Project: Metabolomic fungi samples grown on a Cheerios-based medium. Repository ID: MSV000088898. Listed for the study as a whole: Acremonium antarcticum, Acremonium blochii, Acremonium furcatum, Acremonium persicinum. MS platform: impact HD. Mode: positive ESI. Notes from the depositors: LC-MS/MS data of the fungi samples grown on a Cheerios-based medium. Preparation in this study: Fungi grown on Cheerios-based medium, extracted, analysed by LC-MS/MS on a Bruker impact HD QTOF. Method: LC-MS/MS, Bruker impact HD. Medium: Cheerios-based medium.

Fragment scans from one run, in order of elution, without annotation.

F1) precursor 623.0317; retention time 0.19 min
strong (>30%): 540.004 623.033
medium (5-30%): 558.016 477.987 475.996 393.971 413.972 331.948 351.959 455.985 415.970 333.950 541.011 478.992 245.937 247.930 289.937 353.961

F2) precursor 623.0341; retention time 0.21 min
strong (>30%): 540.004 623.034 558.017
medium (5-30%): 475.994 477.987 393.970 413.975 415.970 289.946 353.955 331.954 478.982 455.975 395.965 125.990 311.945 373.971 329.961

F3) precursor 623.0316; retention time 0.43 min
strong (>30%): 623.033 540.007 475.995 477.990
medium (5-30%): 558.014 393.969 457.984 331.954 413.977 455.984 353.951 289.943 415.974 287.949 351.959 311.945 540.995 292.923

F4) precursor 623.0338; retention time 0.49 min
strong (>30%): 623.032 540.004
medium (5-30%): 477.988 475.995 558.015 455.984 393.974 541.006 413.975 291.936 415.979 371.973 351.957 457.985 352.941 309.949 478.982 329.957

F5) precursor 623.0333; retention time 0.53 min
strong (>30%): 623.034 540.005 558.017
medium (5-30%): 475.994 477.990 541.009 455.985 393.972 415.971 351.959 457.980 413.971 125.993
weak (<5%): 354.939 371.970 416.965 396.957 287.940

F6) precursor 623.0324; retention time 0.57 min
strong (>30%): 540.005 623.033 558.015 477.987
medium (5-30%): 455.990 393.968 475.990 413.977 541.011 415.975 352.938 331.952 337.105 289.943 287.946 539.918 478.987 351.964

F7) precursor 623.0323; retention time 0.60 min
strong (>30%): 623.030 540.006
medium (5-30%): 477.986 475.996 415.973 558.016 455.987 541.004 393.974 413.969 333.949 287.944 351.959 353.957 391.984
weak (<5%): 289.946 331.951 269.934

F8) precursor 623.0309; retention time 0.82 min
strong (>30%): 623.031 540.005
medium (5-30%): 477.988 558.019 331.952 541.010 455.993 393.975 289.942 413.977 478.989 475.989 329.959 415.969 290.925
weak (<5%): 309.950 416.964 274.932

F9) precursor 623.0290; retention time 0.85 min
strong (>30%): 623.032 540.005 477.988
medium (5-30%): 475.991 558.019 455.990 393.968 331.952 415.970 540.999 291.935 413.974 352.943 351.955 353.943 125.992 287.953 247.931

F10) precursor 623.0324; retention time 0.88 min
strong (>30%): 623.031 540.004
medium (5-30%): 477.990 475.994 558.017 415.968 455.987 393.967 413.977 331.950 289.948 541.000 287.949 559.020 352.946 353.948 395.960
weak (<5%): 351.960

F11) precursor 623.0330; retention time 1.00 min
strong (>30%): 540.007 623.032 558.017 477.988
medium (5-30%): 393.967 455.990 475.987 413.975 415.966 191.031 331.959 125.994 457.976 288.929 274.931 290.928 541.002 291.937

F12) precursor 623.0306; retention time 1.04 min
strong (>30%): 540.006 623.032 477.985
medium (5-30%): 455.986 558.014 393.965 415.973 475.992 413.975 351.964 541.011 292.916 457.981 373.961 371.967 414.965
weak (<5%): 309.951 411.974

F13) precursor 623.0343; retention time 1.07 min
strong (>30%): 623.030 540.005
medium (5-30%): 477.986 558.016 541.007 413.971 393.967 415.968 331.950 289.942 455.980 475.993 333.944
weak (<5%): 414.961 343.018 287.945 291.939 478.979

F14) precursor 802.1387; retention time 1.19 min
strong (>30%): 561.065 529.039
medium (5-30%): 802.135 562.068 560.064 528.033 496.005 770.107 530.043 559.070 771.104
weak (<5%): 497.013 563.074

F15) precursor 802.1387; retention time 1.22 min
strong (>30%): 561.067 529.041
medium (5-30%): 560.059 802.140 562.070 528.032 770.116 496.005 530.039 559.069 771.111 497.009 563.070

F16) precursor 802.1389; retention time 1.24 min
strong (>30%): 561.066 529.039
medium (5-30%): 562.071 528.034 560.058 802.137 770.113 496.007 559.072 771.114 563.073 530.049
weak (<5%): 497.009

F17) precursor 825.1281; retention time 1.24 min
strong (>30%): 287.049
medium (5-30%): 255.024 561.068 288.053
weak (<5%): 562.067 563.063 529.043

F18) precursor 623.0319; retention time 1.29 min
strong (>30%): 540.006 623.029 477.988
medium (5-30%): 558.016 455.993 475.993 393.971 413.977 541.006 478.974 415.964 351.954 457.984 333.952 267.118 349.958 559.034
weak (<5%): 309.951

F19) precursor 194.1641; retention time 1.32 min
strong (>30%): 126.113 111.091 125.106
medium (5-30%): 194.166 127.115 105.067 107.083 95.057 118.063 96.066 112.096
weak (<5%): 143.017

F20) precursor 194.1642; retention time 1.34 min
strong (>30%): 126.113 111.091 125.106
medium (5-30%): 194.167 126.970 149.063 138.065 127.121
weak (<5%): 112.096 135.037

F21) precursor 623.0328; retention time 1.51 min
strong (>30%): 623.034 540.007
medium (5-30%): 558.018 475.992 393.968 477.987 455.987 478.986 413.976 541.010 415.972 331.947 351.958 349.962
weak (<5%): 125.990 329.966 186.960 290.924

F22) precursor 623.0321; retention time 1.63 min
strong (>30%): 623.033 540.003 558.014
medium (5-30%): 477.987 413.976 415.971 393.970 455.987 289.942 351.958 541.010 475.986 353.953 331.956 416.955 287.946 288.931
weak (<5%): 309.951

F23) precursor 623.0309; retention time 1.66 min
strong (>30%): 623.030 540.004 558.016
medium (5-30%): 477.988 455.983 475.995 393.967 415.968 413.981 541.006 395.961 331.950 351.961
weak (<5%): 373.961 477.001 457.985 310.993 269.945

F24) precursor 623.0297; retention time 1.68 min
strong (>30%): 623.030 540.004
medium (5-30%): 558.016 477.989 475.995 455.992 351.962 393.967 331.950 413.977 311.946 415.971 457.982 373.970 541.015 292.918
weak (<5%): 289.943 291.940

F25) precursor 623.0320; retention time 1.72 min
strong (>30%): 623.033 540.007
medium (5-30%): 558.017 477.988 455.990 475.992 393.968 415.972 413.979 331.949 269.935 395.967
weak (<5%): 311.947 457.977 541.018 245.938 247.931 292.930

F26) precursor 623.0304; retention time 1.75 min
strong (>30%): 623.031 540.005 477.990
medium (5-30%): 558.021 413.972 393.969 475.990 351.960 455.983 415.966 331.952 541.007 289.943 395.962 287.947 457.979 479.005 290.924

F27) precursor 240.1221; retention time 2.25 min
strong (>30%): 179.068 161.058
medium (5-30%): 105.069 180.074 123.077 162.062 163.108 133.098
weak (<5%): 79.054

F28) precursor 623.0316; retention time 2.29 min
strong (>30%): 540.006 623.034 477.985 558.016
medium (5-30%): 475.996 413.974 393.968 541.013 415.976 289.942 351.963 455.983 457.981 478.990 311.949 269.935 331.946 290.931

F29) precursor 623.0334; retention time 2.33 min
strong (>30%): 540.003 623.033 558.017 477.991
medium (5-30%): 475.994 393.967 455.988 413.970 415.971 373.964 331.950 395.970 291.935 329.959 394.973 351.962 289.942 290.931

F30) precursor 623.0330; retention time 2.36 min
strong (>30%): 623.032 540.005 477.991
medium (5-30%): 558.019 455.987 393.973 475.988 415.972 541.012 478.980 290.926 287.947 331.949 413.979 351.966 373.968 395.956 457.981

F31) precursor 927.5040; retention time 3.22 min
strong (>30%): 464.255
medium (5-30%): 465.258 436.260 437.263
weak (<5%): 466.262

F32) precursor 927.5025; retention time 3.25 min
strong (>30%): 464.255
medium (5-30%): 436.259 465.257 494.265 437.259

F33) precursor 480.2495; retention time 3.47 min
strong (>30%): 478.270 480.251
medium (5-30%): 149.118 463.224 421.213 419.233 462.237 338.178 419.203 420.235 393.182 147.104
weak (<5%): 464.233

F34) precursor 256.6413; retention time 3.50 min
strong (>30%): 190.086 199.091
medium (5-30%): 220.096 211.091 229.103 192.137 208.096 181.079 174.126 217.050 188.033 218.118 204.136 161.062 140.070 191.088
weak (<5%): 173.118 175.025

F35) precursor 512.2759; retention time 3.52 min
strong (>30%): 435.228 512.276 495.249
medium (5-30%): 436.231 496.251 452.256
weak (<5%): 206.116 477.238

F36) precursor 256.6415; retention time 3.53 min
strong (>30%): 190.086 199.091
medium (5-30%): 220.097 229.102 181.081 218.119 211.090 208.097 173.119 192.138 217.050 204.140 174.125 188.033 248.129 191.089 161.049
weak (<5%): 244.095

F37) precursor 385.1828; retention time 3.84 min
strong (>30%): 182.087 275.055 169.086 255.117 123.079 176.142 123.040 305.066 137.056 121.062 93.068 191.100 290.045 240.130 179.066 107.084
medium (5-30%): 137.098 183.060

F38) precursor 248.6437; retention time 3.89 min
strong (>30%): 182.088
medium (5-30%): 191.095 233.080 176.142 212.099 174.127 210.120 188.142 200.101
weak (<5%): 221.105 175.025

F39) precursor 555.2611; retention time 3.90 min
strong (>30%): 348.207 527.266
medium (5-30%): 211.122 529.279 349.209 509.208 555.260 526.234 337.115 303.183 341.147 510.237 123.041 530.286 291.188 350.211 149.106 528.274

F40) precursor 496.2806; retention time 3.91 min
strong (>30%): 419.233 479.254 496.281 420.236
medium (5-30%): 480.258 436.259 417.216 142.084
weak (<5%): 176.142 421.239

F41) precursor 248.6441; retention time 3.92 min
strong (>30%): 182.088 191.094
medium (5-30%): 233.079 212.098 176.141 188.142 174.126 210.120 200.098 181.081 142.086
weak (<5%): 189.149 161.118 221.104

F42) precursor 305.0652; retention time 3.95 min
strong (>30%): 290.043
medium (5-30%): 305.064 291.045 216.038
weak (<5%): 262.043

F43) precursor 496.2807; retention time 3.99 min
strong (>30%): 419.233 479.253 496.282
medium (5-30%): 420.237 480.257 436.260 176.143 142.084 421.237

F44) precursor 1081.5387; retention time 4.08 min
strong (>30%): 275.053
medium (5-30%): 343.119 739.424 721.413 276.057 740.436 579.318 722.412 253.192 271.204
weak (<5%): 123.077

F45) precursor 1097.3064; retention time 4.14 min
strong (>30%): 381.094
medium (5-30%): 382.098 359.112

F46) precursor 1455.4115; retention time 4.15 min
strong (>30%): 381.094
medium (5-30%): 739.200 382.098 359.112 740.205 741.186

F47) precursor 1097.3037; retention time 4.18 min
strong (>30%): 379.115 380.118 381.120
medium (5-30%): 357.132 737.224 373.127 738.220 382.122
weak (<5%): 358.137 736.238

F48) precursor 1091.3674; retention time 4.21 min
strong (>30%): 379.114
medium (5-30%): 380.122 373.126 357.131

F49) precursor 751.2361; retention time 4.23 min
strong (>30%): 379.115 381.095 357.094
medium (5-30%): 380.122 395.112 123.040 359.109 358.100 137.055 423.204 193.084 195.100 374.133 364.095 397.178 111.079 271.114 395.174

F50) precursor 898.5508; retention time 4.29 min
strong (>30%): 511.324 426.271
medium (5-30%): 369.248 512.326 751.471 284.196 652.402 427.275 567.348 370.249 482.294 497.307 765.489 752.480 383.207
weak (<5%): 369.192 653.395 86.096

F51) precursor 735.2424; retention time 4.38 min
strong (>30%): 311.052 379.116
medium (5-30%): 380.119 312.056 335.091 313.103 289.072 381.100 237.108 373.129 181.082
weak (<5%): 123.039 137.057 197.078 295.153 314.110 195.098

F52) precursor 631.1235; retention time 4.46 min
strong (>30%): 311.091 339.085
medium (5-30%): 312.093 181.082 340.088 123.038 209.079 195.098 197.079 253.104 211.094 318.297 275.054 255.122 237.109 179.067 221.111 277.140

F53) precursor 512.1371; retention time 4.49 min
strong (>30%): 357.132 435.229 495.249
medium (5-30%): 359.097 181.082 387.086 123.041 267.121 358.136 342.103 237.106 341.096 123.079 436.235 209.074 496.251 356.121 193.081

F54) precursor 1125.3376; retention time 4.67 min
strong (>30%): 395.110
medium (5-30%): 396.113 381.094 373.128

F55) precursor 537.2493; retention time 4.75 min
strong (>30%): 348.208
medium (5-30%): 343.117 509.253 349.207 537.249 211.122 152.142 305.200 170.098 510.253 303.187 344.118 304.198
weak (<5%): 320.212 123.039 492.235 181.084

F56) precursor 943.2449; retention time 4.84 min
strong (>30%): 343.119
medium (5-30%): 370.165 603.153 344.121 601.172 357.130 602.174 371.165 543.126 604.150
weak (<5%): 123.042

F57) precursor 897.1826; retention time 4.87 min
strong (>30%): 343.116 557.087 879.170 897.179
medium (5-30%): 327.122 558.091 880.181 344.120 625.147 556.084 515.167 626.155 557.180 851.173 181.083 624.145 516.175 345.130

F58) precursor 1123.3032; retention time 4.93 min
strong (>30%): 767.177 766.171 768.182 357.134
medium (5-30%): 769.181 752.154 765.183 358.134
weak (<5%): 753.156

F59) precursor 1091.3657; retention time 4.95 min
strong (>30%): 379.115
medium (5-30%): 380.118 357.133 378.106

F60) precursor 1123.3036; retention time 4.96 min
strong (>30%): 767.176 766.172 357.132 768.181
medium (5-30%): 358.137 769.176 752.157 684.167 495.248 123.041
weak (<5%): 753.158 343.121 685.175 764.177 765.170 378.103

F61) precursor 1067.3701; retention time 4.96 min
strong (>30%): 357.132
medium (5-30%): 358.137 356.126 327.120
weak (<5%): 197.076 343.119

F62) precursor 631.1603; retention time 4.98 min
strong (>30%): 581.125 340.116 583.123 582.126
medium (5-30%): 569.123 584.127 312.120 341.120 325.092 571.123 368.150 585.121 599.133 418.162 601.135 313.124 342.133 602.314

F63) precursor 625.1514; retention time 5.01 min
strong (>30%): 625.152
medium (5-30%): 622.029 623.031
weak (<5%): 540.008 123.040 357.136 137.056 251.126 121.063 209.077 569.087 179.067 455.984 477.985 237.109 197.077 323.143 181.085

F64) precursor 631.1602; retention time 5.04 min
strong (>30%): 581.124 340.117 583.122 582.126
medium (5-30%): 569.126 312.122 325.094 341.118 571.122 584.126 599.133 570.124 585.120 601.133 326.097 256.017 418.165
weak (<5%): 313.119

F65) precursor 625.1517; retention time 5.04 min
strong (>30%): 625.152
medium (5-30%): 622.029 623.031
weak (<5%): 540.012 253.103 123.040 477.991 341.101 270.143 237.109 197.077 267.119 209.078 181.083 223.092 557.094 195.097 323.146

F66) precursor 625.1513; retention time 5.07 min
strong (>30%): 625.151
medium (5-30%): 622.028
weak (<5%): 623.033 123.040 540.007 181.082 197.078 393.967 343.118 209.078 557.094 477.989 237.112 558.009 341.102 597.138 249.105 569.093

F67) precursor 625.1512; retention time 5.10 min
strong (>30%): 625.151
weak (<5%): 622.027 597.139 623.034 569.090 540.008 569.142 595.109

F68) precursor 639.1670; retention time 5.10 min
strong (>30%): 639.168
medium (5-30%): 624.144
weak (<5%): 625.145 609.121 623.146 97.064 610.124 626.145 137.055 123.038 209.081 123.079 181.084 608.119 323.140 197.077

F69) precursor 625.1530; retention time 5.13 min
strong (>30%): 625.152
medium (5-30%): 622.030
weak (<5%): 623.033 597.142 540.010 569.088 595.121 569.139

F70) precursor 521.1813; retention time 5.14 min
strong (>30%): 275.055 287.054 343.117
medium (5-30%): 355.117 179.070 276.059 288.058 344.117
weak (<5%): 161.058 341.101

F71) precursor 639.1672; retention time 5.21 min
strong (>30%): 639.168
medium (5-30%): 541.166 567.144 624.146 568.156 625.144 540.168 609.119 343.114 566.144
weak (<5%): 357.134 542.174 637.439 209.079 571.108 123.041 237.108 610.136

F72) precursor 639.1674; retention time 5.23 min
strong (>30%): 639.168
medium (5-30%): 624.144
weak (<5%): 625.148 609.120 623.148 610.122 608.124 626.148

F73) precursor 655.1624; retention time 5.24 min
strong (>30%): 655.162
medium (5-30%): 640.139
weak (<5%): 625.114 641.143 639.140 626.120 343.117 624.122 209.076 181.081 642.141 195.099 123.041 237.110 653.185 329.150 223.094

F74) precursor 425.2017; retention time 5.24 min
strong (>30%): 369.131
medium (5-30%): 313.068 370.134 237.108 425.200 123.042 339.082 343.120 341.096 123.079 209.081 423.233 327.085 223.097 181.081 179.104 295.146
weak (<5%): 354.115
